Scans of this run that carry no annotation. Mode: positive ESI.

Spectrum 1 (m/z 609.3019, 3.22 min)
128.986 <853>
133.091 <822>
272.992 <900>
323.151 <1279>
339.084 <822>
339.130 <1279>
365.130 <1153>
365.161 <853>
369.194 <1169>
522.152 <837>
568.348 <869>
606.221 <1311>
607.241 <1359>
609.309 <10000>

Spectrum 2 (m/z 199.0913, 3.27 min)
91.089 <4641>
94.928 <2881>
112.024 <2720>
115.848 <3279>
132.042 <2639>
140.046 <3840>
155.064 <5278>
155.114 <3921>
157.019 <4319>
158.970 <3201>
179.067 <3120>
180.070 <2400>
183.138 <2561>
199.095 <10000>

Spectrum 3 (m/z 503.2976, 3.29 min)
90.917 <7427>
98.949 <4854>
133.087 <9208>
177.117 <8125>
207.147 <6337>
221.140 <10000>
234.133 <5149>
265.168 <9411>
276.093 <5051>
291.135 <5051>
353.226 <5051>
470.766 <6239>
500.311 <4854>
501.269 <7529>

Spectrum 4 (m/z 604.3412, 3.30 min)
261.140 <3870>
306.060 <4086>
307.144 <3940>
309.172 <4525>
365.136 <3940>
367.198 <4013>
402.075 <3796>
535.319 <4159>
582.538 <4305>
586.258 <4452>
587.326 <9634>
588.330 <7300>
602.319 <4159>
604.349 <10000>

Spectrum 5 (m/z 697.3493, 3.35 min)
152.842 <10000>
167.068 <5717>
207.107 <7273>
256.794 <5588>
280.072 <7536>
310.807 <5974>
347.180 <5974>
383.187 <6495>
482.222 <6366>
512.068 <5588>
538.746 <6753>
558.686 <6103>
592.345 <6237>
607.526 <5974>

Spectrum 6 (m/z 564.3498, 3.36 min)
133.084 <5166>
139.009 <2834>
173.080 <2944>
249.119 <3057>
295.156 <2888>
307.145 <3889>
325.202 <3110>
338.120 <3057>
371.186 <3110>
397.247 <3389>
546.828 <3223>
547.331 <10000>
548.336 <3777>
556.801 <4055>

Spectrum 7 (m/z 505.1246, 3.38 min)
191.148 <1094>
209.152 <2112>
240.131 <1056>
253.120 <1017>
262.151 <1132>
265.154 <1036>
318.070 <1075>
395.777 <1285>
403.069 <1056>
468.712 <1094>
478.462 <1152>
502.253 <1152>
502.595 <1094>
505.132 <10000>

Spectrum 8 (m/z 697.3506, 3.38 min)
219.108 <456>
269.041 <467>
353.190 <578>
355.218 <533>
356.152 <656>
369.202 <533>
383.222 <467>
385.244 <578>
390.057 <467>
441.259 <489>
533.239 <544>
608.139 <467>
648.709 <467>
697.358 <10000>

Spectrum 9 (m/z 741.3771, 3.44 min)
173.056 <692>
233.092 <666>
321.109 <719>
379.670 <772>
383.025 <612>
411.193 <759>
417.098 <586>
492.190 <612>
609.190 <746>
656.692 <679>
674.944 <799>
733.917 <906>
737.032 <772>
741.385 <10000>

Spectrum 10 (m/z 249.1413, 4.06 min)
78.882 <1175>
115.955 <1018>
152.080 <1254>
156.042 <1305>
160.121 <914>
182.092 <1201>
185.142 <1044>
203.973 <1462>
204.110 <1227>
207.132 <1149>
215.061 <1044>
229.122 <1201>
247.239 <1488>
249.144 <10000>

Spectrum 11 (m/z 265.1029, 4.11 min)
89.036 <2307>
95.080 <2615>
125.096 <3025>
161.065 <2717>
165.088 <2974>
173.053 <2358>
175.039 <2512>
198.154 <3179>
203.074 <3538>
205.082 <4819>
213.093 <2410>
217.087 <10000>
231.144 <2563>
263.124 <3435>

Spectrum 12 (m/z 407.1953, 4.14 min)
251.123 <10000>
266.195 <4078>
273.180 <4001>
275.078 <3845>
302.246 <4463>
305.142 <3771>
350.060 <4308>
361.121 <3923>
373.091 <4001>
389.183 <4230>
401.660 <4078>
405.183 <7924>
405.226 <5925>
405.418 <4693>

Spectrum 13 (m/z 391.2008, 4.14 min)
114.089 <8388>
211.901 <6615>
240.122 <6935>
243.113 <7261>
254.087 <8714>
310.092 <7742>
324.162 <6935>
326.093 <8388>
333.129 <7582>
333.358 <6615>
347.184 <8228>
371.175 <7101>
371.290 <6615>
373.172 <10000>

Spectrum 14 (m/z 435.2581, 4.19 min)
177.056 <6832>
198.249 <7075>
203.082 <6097>
209.082 <5978>
236.098 <5854>
245.138 <10000>
281.069 <6832>
311.228 <6341>
320.179 <7442>
338.142 <5491>
395.128 <5854>
415.217 <6097>
432.076 <5978>
433.264 <7195>

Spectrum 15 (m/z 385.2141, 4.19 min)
90.939 <3513>
109.860 <3311>
143.091 <3379>
147.119 <3311>
177.109 <3242>
193.079 <3582>
211.096 <5879>
237.114 <3445>
257.148 <3445>
351.215 <3716>
369.138 <5000>
374.688 <3445>
383.210 <3918>
385.218 <10000>

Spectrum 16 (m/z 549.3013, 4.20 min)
143.947 <6499>
179.110 <5898>
256.134 <5898>
266.094 <5298>
289.151 <6201>
307.179 <5400>
404.224 <5498>
446.139 <6602>
454.142 <5400>
523.299 <5400>
538.995 <5400>
547.250 <7002>
547.304 <8799>
549.297 <10000>

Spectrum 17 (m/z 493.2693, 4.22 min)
168.066 <2112>
183.103 <2715>
209.088 <2198>
236.123 <2112>
263.129 <2715>
265.111 <2156>
325.062 <2284>
367.205 <2112>
391.127 <2673>
393.090 <2156>
473.932 <2585>
491.215 <2673>
491.262 <2974>
493.270 <10000>

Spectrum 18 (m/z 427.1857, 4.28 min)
93.076 <4314>
95.060 <5590>
105.070 <4706>
165.058 <5590>
177.062 <4608>
181.086 <5590>
217.013 <4413>
275.124 <5296>
317.176 <5197>
338.684 <4608>
340.107 <5392>
407.199 <4216>
411.225 <6078>
425.221 <10000>

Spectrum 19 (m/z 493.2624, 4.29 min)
123.039 <7002>
144.956 <7002>
150.064 <6573>
153.056 <7431>
245.134 <6573>
250.751 <6716>
275.081 <7288>
296.241 <6716>
377.235 <7002>
411.238 <7145>
484.165 <6573>
486.252 <8432>
490.583 <9428>
491.262 <10000>

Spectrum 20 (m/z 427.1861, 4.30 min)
127.116 <2465>
145.047 <2237>
151.046 <2603>
177.112 <2101>
209.119 <2055>
213.168 <2465>
229.110 <2101>
251.132 <2785>
273.111 <2511>
275.138 <2968>
305.121 <2648>
312.863 <2694>
342.869 <2101>
425.217 <10000>

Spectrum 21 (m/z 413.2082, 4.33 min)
109.073 <1923>
135.039 <1643>
163.110 <1573>
179.107 <1643>
187.078 <1573>
223.133 <1643>
292.161 <1888>
296.193 <1573>
301.066 <1573>
369.218 <1573>
371.167 <1538>
396.169 <1643>
411.284 <1958>
413.214 <10000>

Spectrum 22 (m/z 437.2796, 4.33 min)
125.067 <3885>
137.061 <4383>
157.064 <4546>
189.054 <5290>
201.087 <4795>
217.060 <3721>
219.144 <3554>
312.138 <3885>
389.204 <3721>
391.237 <4297>
434.241 <4052>
435.184 <3803>
435.232 <10000>
435.262 <7108>

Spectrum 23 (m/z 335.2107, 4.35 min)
132.965 <8068>
155.109 <6935>
199.111 <6289>
209.160 <7742>
211.104 <6455>
226.149 <8068>
240.078 <5969>
240.983 <10000>
277.178 <6455>
282.117 <8068>
299.897 <8388>
329.130 <7101>
333.121 <7421>
333.167 <8068>

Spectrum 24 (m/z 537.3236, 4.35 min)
181.049 <4523>
193.129 <5046>
249.108 <5133>
251.163 <4349>
265.192 <5569>
315.114 <5394>
347.651 <4697>
419.191 <4523>
488.572 <4436>
501.070 <5394>
501.266 <5046>
534.309 <5046>
535.285 <9394>
535.323 <10000>

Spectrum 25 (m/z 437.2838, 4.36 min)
103.056 <2566>
188.967 <3142>
205.069 <2356>
207.104 <2512>
209.157 <2878>
271.154 <2251>
327.190 <3037>
372.868 <2461>
377.185 <2932>
385.764 <3193>
397.212 <2566>
419.286 <3088>
435.244 <9526>
435.267 <10000>

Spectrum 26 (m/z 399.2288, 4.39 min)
151.078 <2925>
179.896 <2856>
186.956 <3809>
224.068 <2993>
227.124 <3333>
237.144 <2856>
323.177 <3945>
345.709 <4626>
346.790 <3401>
355.116 <3198>
381.223 <3062>
389.196 <2993>
397.188 <10000>
397.230 <2856>

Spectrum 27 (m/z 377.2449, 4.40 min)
155.037 <2512>
164.082 <2369>
167.079 <2654>
175.120 <2465>
178.075 <2417>
198.187 <10000>
217.143 <2654>
242.211 <7676>
243.219 <5215>
262.109 <2369>
293.220 <2369>
309.286 <2512>
359.248 <3508>
375.250 <2465>

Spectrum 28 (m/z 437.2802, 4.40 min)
106.974 <2103>
125.116 <2446>
179.083 <1974>
197.082 <2404>
236.080 <2791>
253.174 <2189>
265.134 <2274>
329.213 <1888>
366.107 <1931>
391.174 <1931>
433.011 <1931>
435.238 <10000>
435.270 <6353>
437.285 <9141>

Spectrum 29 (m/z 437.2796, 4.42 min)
131.053 <1231>
138.184 <1206>
185.123 <1432>
235.169 <1306>
293.199 <1231>
316.149 <1356>
335.191 <1306>
367.701 <1382>
406.424 <1558>
423.230 <1206>
434.213 <1282>
435.224 <4373>
435.265 <1783>
437.282 <10000>

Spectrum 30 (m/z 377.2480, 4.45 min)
199.066 <7568>
207.070 <6427>
212.991 <5711>
227.136 <7711>
233.104 <6284>
237.146 <6570>
242.210 <5855>
267.154 <10000>
289.141 <7568>
359.241 <9714>
361.264 <6427>
375.218 <7711>
375.246 <7997>
375.308 <7138>

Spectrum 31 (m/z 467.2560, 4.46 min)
105.037 <5278>
151.080 <4353>
175.115 <4814>
220.085 <4353>
233.115 <5000>
251.154 <5371>
323.174 <4907>
386.734 <5557>
434.736 <4353>
449.686 <4722>
465.157 <7036>
465.212 <8057>
465.246 <8335>
467.260 <10000>

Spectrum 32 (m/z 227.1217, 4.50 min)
109.100 <1688>
125.096 <1730>
165.808 <211>
177.091 <1730>
180.014 <1097>
181.172 <1182>
183.896 <591>
193.104 <2700>
207.961 <2194>
208.174 <1393>
209.145 <633>
209.955 <1561>
227.125 <10000>

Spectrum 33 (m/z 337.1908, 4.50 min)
142.124 <3169>
148.071 <3452>
183.108 <2747>
195.104 <3099>
197.091 <3664>
203.147 <3029>
223.128 <3099>
238.127 <2959>
248.091 <2817>
255.249 <3240>
293.063 <2889>
299.115 <2747>
321.166 <2817>
335.183 <10000>

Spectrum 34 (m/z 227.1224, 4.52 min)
91.057 <450>
109.104 <1384>
122.120 <934>
125.096 <2076>
147.116 <1522>
149.098 <1833>
179.155 <1903>
184.087 <1592>
208.142 <1418>
209.111 <1558>
209.154 <1454>
225.085 <1799>
225.145 <1384>
227.122 <10000>

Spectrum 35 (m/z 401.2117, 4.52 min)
133.027 <4175>
133.098 <7651>
171.090 <4434>
175.094 <4434>
213.104 <3914>
227.122 <3652>
231.109 <4087>
291.111 <4087>
294.213 <4260>
363.219 <4609>
395.168 <4260>
399.234 <3564>
399.297 <7998>
401.218 <10000>

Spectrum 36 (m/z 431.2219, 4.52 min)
109.098 <7671>
143.072 <4312>
151.073 <4224>
227.126 <7500>
249.149 <5688>
276.106 <5605>
340.136 <4397>
411.229 <6206>
412.971 <5518>
413.213 <10000>
413.294 <4827>
414.216 <8794>
415.249 <6206>
429.242 <4482>

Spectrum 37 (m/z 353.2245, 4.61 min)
111.017 <7667>
133.104 <7836>
166.051 <7168>
175.147 <7502>
179.109 <8335>
194.881 <6669>
221.167 <9670>
239.129 <10000>
245.175 <6834>
305.169 <7337>
315.191 <6834>
336.658 <8672>
351.165 <7502>
351.220 <8837>

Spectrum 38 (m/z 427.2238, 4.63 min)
147.880 <596>
165.106 <477>
179.104 <517>
246.151 <547>
308.813 <497>
363.128 <547>
374.695 <487>
384.674 <517>
391.225 <487>
391.252 <775>
425.165 <775>
425.216 <1919>
425.251 <1531>
427.229 <10000>

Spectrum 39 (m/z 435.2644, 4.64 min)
110.073 <1309>
111.044 <1309>
152.891 <1332>
181.107 <1215>
247.133 <1378>
291.209 <1262>
320.129 <1168>
368.705 <1191>
369.137 <1191>
381.250 <1332>
430.525 <1262>
433.217 <4136>
433.253 <3506>
435.270 <10000>

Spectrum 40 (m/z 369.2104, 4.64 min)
117.122 <3257>
177.048 <5078>
192.184 <3865>
193.024 <3333>
223.077 <3711>
230.096 <3408>
286.288 <3484>
313.183 <3105>
316.110 <3560>
323.170 <3484>
331.227 <3105>
351.275 <4092>
367.202 <10000>
367.226 <4697>

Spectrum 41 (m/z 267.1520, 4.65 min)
96.080 <1364>
129.056 <1150>
147.114 <1150>
151.104 <1550>
154.121 <1177>
167.063 <1096>
189.868 <1711>
202.150 <1203>
203.110 <1337>
207.104 <1364>
209.113 <1150>
220.141 <1364>
264.868 <1256>
267.155 <10000>

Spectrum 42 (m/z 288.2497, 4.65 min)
94.061 <1713>
97.101 <1514>
109.071 <1873>
109.100 <1394>
129.092 <1514>
150.083 <1514>
200.126 <2032>
222.227 <1913>
235.236 <1793>
240.096 <2191>
252.231 <10000>
253.132 <1475>
255.115 <1713>
271.255 <1753>

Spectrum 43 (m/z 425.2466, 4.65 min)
95.008 <3086>
123.083 <3828>
191.108 <3142>
211.093 <2971>
223.130 <2971>
269.877 <3201>
269.998 <3257>
316.135 <3657>
349.192 <3542>
367.273 <3030>
372.138 <3142>
396.236 <3086>
423.229 <8057>
425.248 <10000>

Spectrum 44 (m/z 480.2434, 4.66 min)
107.089 <8963>
132.055 <7583>
159.115 <7414>
185.099 <10000>
189.123 <8276>
226.104 <8276>
237.093 <9138>
277.125 <7414>
314.121 <7583>
372.180 <7758>
446.244 <7583>
460.308 <8788>
461.239 <7926>
480.248 <7414>

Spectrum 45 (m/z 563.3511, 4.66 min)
109.061 <5237>
248.094 <5358>
251.182 <6669>
263.163 <6547>
304.113 <6429>
355.195 <5595>
361.154 <5358>
373.229 <5595>
385.193 <6071>
488.954 <5834>
531.576 <5358>
561.262 <5358>
561.343 <10000>
563.357 <6429>

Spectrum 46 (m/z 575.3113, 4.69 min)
143.110 <3318>
237.160 <2634>
261.101 <4878>
265.142 <2439>
305.019 <2781>
337.104 <4487>
347.179 <2439>
365.140 <2927>
377.196 <2439>
397.164 <2781>
461.265 <2732>
543.208 <2634>
573.308 <3171>
575.305 <10000>

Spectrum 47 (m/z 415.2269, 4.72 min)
97.110 <1143>
103.070 <1323>
137.058 <822>
151.014 <882>
208.130 <1162>
228.132 <2004>
231.091 <1002>
309.240 <922>
329.242 <842>
339.178 <1182>
344.145 <1102>
397.267 <882>
413.432 <942>
415.231 <10000>

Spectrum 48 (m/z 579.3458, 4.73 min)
124.987 <4639>
222.121 <4639>
236.082 <6187>
245.131 <5054>
279.153 <5874>
287.222 <4639>
291.165 <5464>
358.138 <5464>
392.119 <5771>
396.684 <4639>
471.201 <5771>
522.192 <4846>
577.336 <10000>
579.349 <6187>

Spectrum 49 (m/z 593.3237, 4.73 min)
99.082 <5233>
105.074 <5889>
279.083 <5141>
379.209 <7384>
476.157 <5141>
482.160 <5328>
497.463 <4859>
575.341 <7475>
577.356 <5141>
578.380 <6823>
583.821 <5515>
587.843 <5328>
590.728 <5515>
591.313 <10000>

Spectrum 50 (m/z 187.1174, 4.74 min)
95.081 <2363>
108.088 <2363>
123.080 <1818>
123.972 <2590>
125.054 <2681>
125.098 <1727>
127.101 <2590>
144.985 <1772>
146.054 <2590>
165.969 <2000>
169.172 <2727>
181.124 <1682>
185.112 <2091>
187.121 <10000>

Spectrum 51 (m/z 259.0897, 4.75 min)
96.989 <7729>
103.054 <5606>
105.070 <5761>
111.084 <6516>
173.161 <10000>
189.117 <7122>
197.057 <6974>
199.088 <8638>
216.116 <8638>
238.065 <5910>
238.112 <7277>
239.120 <7277>
243.184 <9245>
256.258 <6819>

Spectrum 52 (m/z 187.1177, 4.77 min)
101.009 <2212>
102.955 <2301>
122.148 <2832>
123.078 <2566>
132.988 <797>
147.039 <2654>
163.115 <2920>
163.968 <5044>
169.120 <3274>
170.960 <4602>
174.074 <5308>
187.122 <10000>

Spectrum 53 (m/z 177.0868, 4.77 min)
105.027 <7725>
114.971 <8409>
139.016 <6591>
158.963 <9316>
160.076 <8862>
170.095 <10000>
175.118 <10000>

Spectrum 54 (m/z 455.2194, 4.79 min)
181.059 <659>
193.115 <574>
227.126 <586>
245.079 <623>
263.907 <537>
282.723 <623>
284.067 <537>
289.151 <769>
292.148 <684>
360.421 <549>
368.221 <635>
450.218 <598>
453.225 <623>
455.225 <10000>

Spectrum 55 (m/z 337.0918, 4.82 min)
96.089 <6922>
156.067 <6463>
183.181 <8925>
188.071 <9388>
193.162 <5690>
260.186 <8463>
277.026 <6000>
291.172 <5537>
295.217 <6769>
299.156 <7078>
301.184 <5847>
301.229 <7078>
335.179 <8769>
335.213 <10000>

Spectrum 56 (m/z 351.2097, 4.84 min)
139.002 <652>
155.079 <756>
203.866 <770>
244.232 <711>
249.149 <726>
255.068 <785>
270.109 <741>
297.194 <741>
314.174 <874>
323.947 <829>
335.177 <756>
349.159 <859>
349.198 <3777>
351.213 <10000>

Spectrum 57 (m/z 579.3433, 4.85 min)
177.043 <7683>
242.180 <6667>
279.167 <7102>
281.159 <6812>
320.197 <7102>
335.191 <7683>
365.152 <7393>
395.204 <7393>
430.258 <7102>
431.224 <6957>
469.259 <7538>
519.300 <7538>
565.022 <8403>
577.336 <10000>

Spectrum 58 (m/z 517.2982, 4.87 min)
168.045 <5997>
193.063 <6667>
194.990 <5730>
329.173 <5597>
366.134 <6267>
379.263 <5464>
431.939 <6267>
449.247 <7466>
450.319 <6130>
450.750 <7998>
479.331 <8668>
499.299 <8797>
515.289 <10000>
515.609 <6933>

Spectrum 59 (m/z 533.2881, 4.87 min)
161.136 <4417>
213.035 <4332>
224.134 <4250>
285.154 <4250>
297.111 <4417>
341.112 <4499>
376.312 <4581>
389.703 <4748>
411.213 <5000>
490.201 <4748>
514.301 <4165>
514.363 <4581>
529.280 <4499>
531.288 <10000>

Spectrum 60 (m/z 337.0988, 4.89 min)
111.082 <5505>
225.141 <4830>
236.138 <4380>
244.141 <5057>
253.139 <4943>
256.223 <4156>
277.132 <4830>
279.156 <4045>
289.144 <4943>
295.145 <5392>
313.148 <5505>
317.208 <5165>
335.180 <7528>
335.214 <10000>

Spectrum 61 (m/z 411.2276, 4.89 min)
167.107 <1639>
209.116 <2008>
211.142 <1803>
244.262 <2131>
245.063 <2131>
245.153 <1844>
263.190 <1803>
273.117 <2090>
332.119 <1763>
367.178 <1763>
392.245 <1681>
409.216 <2542>
409.256 <4343>
411.233 <10000>

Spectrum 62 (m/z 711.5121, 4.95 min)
149.095 <1510>
188.092 <1447>
211.072 <1510>
317.194 <1761>
337.732 <1383>
357.197 <1447>
367.256 <10000>
368.258 <4058>
409.230 <1383>
515.239 <1447>
546.739 <1510>
709.275 <1478>
709.387 <2264>
709.420 <1636>

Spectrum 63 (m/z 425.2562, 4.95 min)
149.051 <3550>
152.935 <3406>
162.072 <4639>
199.153 <3550>
259.172 <4058>
275.125 <4927>
299.152 <4639>
324.101 <3984>
352.866 <3767>
363.124 <4058>
367.243 <6665>
398.152 <3623>
423.192 <3406>
425.253 <10000>

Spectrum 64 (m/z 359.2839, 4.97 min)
106.068 <1726>
155.089 <1569>
163.077 <2118>
185.092 <1530>
187.094 <2118>
211.075 <1960>
215.146 <1569>
226.216 <10000>
226.814 <1765>
227.217 <1804>
244.070 <1647>
255.084 <1530>
341.238 <1530>
349.226 <1765>

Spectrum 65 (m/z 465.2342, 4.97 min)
107.087 <5855>
117.068 <3873>
143.086 <4052>
162.061 <4052>
193.099 <5673>
233.153 <4593>
331.104 <4234>
339.193 <5135>
382.195 <4862>
425.190 <4773>
447.237 <7656>
463.237 <4862>
463.247 <5224>
463.266 <10000>

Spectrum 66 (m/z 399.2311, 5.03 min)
100.941 <6021>
112.849 <3979>
135.078 <4194>
193.118 <4302>
211.136 <9785>
227.133 <6343>
269.027 <3979>
270.244 <8066>
276.099 <5698>
292.185 <4302>
381.220 <8389>
383.344 <4731>
397.217 <4409>
399.231 <10000>

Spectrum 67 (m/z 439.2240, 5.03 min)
201.163 <1782>
206.194 <2566>
206.983 <2000>
219.132 <1782>
267.079 <2610>
369.133 <1782>
398.192 <1870>
398.236 <1870>
407.681 <2261>
437.253 <5869>
437.280 <3000>
437.313 <1870>
437.716 <2130>
439.228 <10000>

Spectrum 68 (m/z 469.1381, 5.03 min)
150.103 <3953>
185.123 <3547>
195.092 <4033>
211.174 <4033>
225.145 <3953>
264.114 <4436>
292.021 <4678>
325.198 <3792>
354.026 <3467>
408.248 <3386>
431.259 <4597>
467.227 <10000>
467.262 <6128>
469.144 <8306>

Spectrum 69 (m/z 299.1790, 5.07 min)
106.899 <789>
149.137 <1245>
195.991 <1038>
209.154 <809>
213.035 <809>
222.106 <1287>
241.236 <955>
243.076 <975>
272.158 <913>
276.082 <809>
277.085 <1058>
297.139 <1017>
297.245 <934>
299.182 <10000>

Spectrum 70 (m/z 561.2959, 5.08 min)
149.129 <6481>
165.087 <6481>
184.069 <7042>
213.112 <10000>
287.020 <6760>
305.131 <7747>
347.106 <7604>
355.173 <6620>
371.148 <7468>
429.255 <8312>
432.817 <8877>
458.154 <7890>
543.293 <6620>
559.315 <8312>

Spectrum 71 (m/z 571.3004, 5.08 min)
160.840 <4866>
205.052 <4414>
261.108 <4504>
299.180 <6216>
303.184 <4324>
337.104 <5947>
357.213 <4775>
419.244 <4956>
528.164 <4414>
551.314 <6128>
568.349 <10000>
569.259 <4685>
569.277 <7476>
569.329 <5317>

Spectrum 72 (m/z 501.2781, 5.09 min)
171.101 <4946>
233.101 <5054>
254.160 <5366>
271.121 <5156>
305.162 <5264>
324.295 <4631>
404.164 <4841>
411.205 <4946>
413.295 <5156>
421.210 <5474>
445.232 <5054>
498.774 <7261>
499.392 <5684>
501.281 <10000>

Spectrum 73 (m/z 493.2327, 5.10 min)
262.161 <4020>
267.135 <3927>
321.156 <4581>
324.396 <4953>
328.116 <4485>
343.242 <4206>
358.177 <4860>
379.155 <4020>
407.356 <3831>
420.321 <5233>
435.239 <4674>
459.323 <3927>
491.245 <5608>
491.302 <10000>

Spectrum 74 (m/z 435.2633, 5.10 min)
95.894 <4948>
185.069 <4746>
193.118 <4746>
233.272 <4847>
245.138 <8684>
261.151 <4342>
278.207 <4847>
289.135 <4544>
305.184 <4544>
333.207 <5554>
361.223 <4847>
389.193 <4443>
396.685 <4342>
433.261 <10000>

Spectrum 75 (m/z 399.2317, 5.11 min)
91.055 <3494>
109.102 <5923>
177.128 <4077>
197.119 <3785>
209.048 <3785>
212.124 <4271>
226.138 <3785>
227.128 <10000>
232.130 <4077>
270.236 <6700>
283.135 <4853>
361.233 <4174>
385.218 <4174>
397.256 <7476>

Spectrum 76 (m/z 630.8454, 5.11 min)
245.138 <4330>
292.151 <3536>
337.100 <3903>
363.178 <3292>
369.149 <3597>
410.226 <3536>
463.294 <3232>
593.223 <3843>
608.670 <3536>
611.346 <3476>
615.347 <3292>
616.374 <3292>
629.334 <5794>
630.851 <10000>

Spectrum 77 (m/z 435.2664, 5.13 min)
124.056 <4444>
157.096 <3490>
193.971 <3889>
211.156 <3967>
225.109 <3810>
234.913 <3810>
245.078 <3490>
251.009 <4523>
351.189 <3810>
388.149 <3889>
399.249 <3650>
416.246 <3490>
433.186 <4366>
433.257 <10000>

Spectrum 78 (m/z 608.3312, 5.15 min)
162.079 <1534>
321.687 <1337>
335.220 <1361>
365.141 <1633>
379.232 <1460>
393.196 <2252>
542.290 <1460>
584.302 <1486>
588.854 <1609>
597.900 <1559>
605.299 <1387>
605.356 <1559>
606.350 <1931>
608.337 <10000>

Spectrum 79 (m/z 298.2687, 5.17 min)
103.074 <1703>
112.098 <1631>
123.123 <1812>
163.145 <1631>
177.054 <1631>
205.771 <1703>
213.038 <1594>
240.137 <1848>
242.096 <1775>
251.205 <1631>
280.149 <1703>
280.261 <10000>
281.274 <1740>
298.266 <1957>

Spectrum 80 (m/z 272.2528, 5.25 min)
88.056 <951>
97.103 <1109>
151.114 <916>
156.836 <810>
183.170 <898>
214.921 <828>
224.235 <1884>
225.243 <898>
236.233 <810>
237.197 <880>
254.067 <1003>
254.246 <10000>
254.302 <810>
255.249 <1409>

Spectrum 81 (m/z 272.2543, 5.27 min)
117.087 <1335>
139.109 <1863>
146.106 <2064>
192.145 <1943>
219.211 <1377>
226.236 <2186>
231.133 <1781>
236.232 <1984>
237.175 <1821>
252.914 <1377>
253.177 <2106>
254.249 <10000>
254.290 <1903>
255.256 <1538>

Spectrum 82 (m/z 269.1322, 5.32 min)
119.044 <3623>
128.986 <3386>
152.092 <3938>
158.965 <2756>
161.093 <2520>
191.110 <4094>
207.135 <2913>
228.911 <2913>
229.216 <3857>
229.955 <3228>
230.130 <3071>
255.097 <2834>
267.155 <10000>
269.133 <3938>

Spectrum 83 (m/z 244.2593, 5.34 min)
126.959 <1155>
135.048 <444>
142.941 <889>
168.797 <1245>
173.088 <956>
193.171 <822>
197.010 <600>
206.120 <978>
213.186 <889>
226.263 <845>
228.099 <1245>
242.273 <711>
244.261 <10000>

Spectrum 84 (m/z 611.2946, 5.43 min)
143.091 <555>
193.110 <676>
198.081 <592>
250.146 <580>
295.197 <640>
296.158 <568>
424.206 <544>
523.790 <761>
565.879 <555>
608.362 <1678>
609.323 <942>
609.361 <822>
609.369 <822>
611.303 <10000>

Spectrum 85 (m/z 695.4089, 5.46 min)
127.838 <1556>
143.105 <1622>
153.088 <1556>
335.216 <1622>
337.165 <1655>
352.238 <1622>
419.280 <1788>
422.277 <1821>
568.869 <1589>
646.697 <1589>
648.003 <1589>
692.396 <3213>
693.393 <3013>
695.414 <10000>

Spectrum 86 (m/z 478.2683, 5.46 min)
171.136 <2673>
239.157 <3198>
283.161 <2617>
359.190 <2908>
366.221 <2673>
389.259 <2617>
427.240 <2617>
441.263 <2908>
460.350 <2791>
461.342 <2791>
475.262 <3430>
475.796 <3022>
476.255 <3313>
478.273 <10000>

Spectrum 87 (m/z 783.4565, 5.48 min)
203.104 <5927>
245.075 <5802>
285.161 <6297>
291.080 <8518>
307.831 <6297>
351.219 <5556>
365.220 <6792>
409.258 <6543>
413.229 <6792>
429.114 <6173>
483.311 <6048>
743.318 <6665>
779.431 <8026>
780.447 <10000>

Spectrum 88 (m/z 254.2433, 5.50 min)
94.975 <1860>
95.087 <2186>
98.104 <1907>
109.104 <2186>
124.005 <1534>
155.104 <1675>
155.159 <2186>
165.861 <1814>
167.115 <1070>
171.059 <2140>
175.827 <1953>
225.178 <744>
252.158 <1581>
254.247 <10000>

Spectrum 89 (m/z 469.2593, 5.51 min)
109.067 <2406>
168.109 <2512>
171.158 <2300>
205.121 <2300>
221.155 <2300>
374.160 <2300>
392.166 <2300>
415.219 <3049>
451.257 <2460>
458.779 <3477>
466.775 <4492>
467.245 <10000>
467.328 <4331>
467.750 <4492>

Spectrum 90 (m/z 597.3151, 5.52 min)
107.089 <654>
220.211 <433>
319.186 <425>
321.112 <417>
324.133 <433>
337.816 <449>
347.220 <515>
377.196 <433>
417.253 <425>
445.744 <482>
471.283 <449>
526.303 <474>
595.337 <1111>
597.323 <10000>

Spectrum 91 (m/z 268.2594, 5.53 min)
115.054 <5873>
161.135 <6374>
163.082 <5750>
177.231 <5999>
207.104 <5624>
209.154 <5750>
217.188 <5375>
225.742 <4873>
226.961 <7125>
238.255 <10000>
239.255 <6497>
249.142 <6374>
250.996 <5000>
251.097 <5000>

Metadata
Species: Homo sapiens
Acquired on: maXis
Method: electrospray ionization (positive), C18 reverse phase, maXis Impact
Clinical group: healthy
Material: skin swab
Extract: ethanol-water (1:1)
Dataset: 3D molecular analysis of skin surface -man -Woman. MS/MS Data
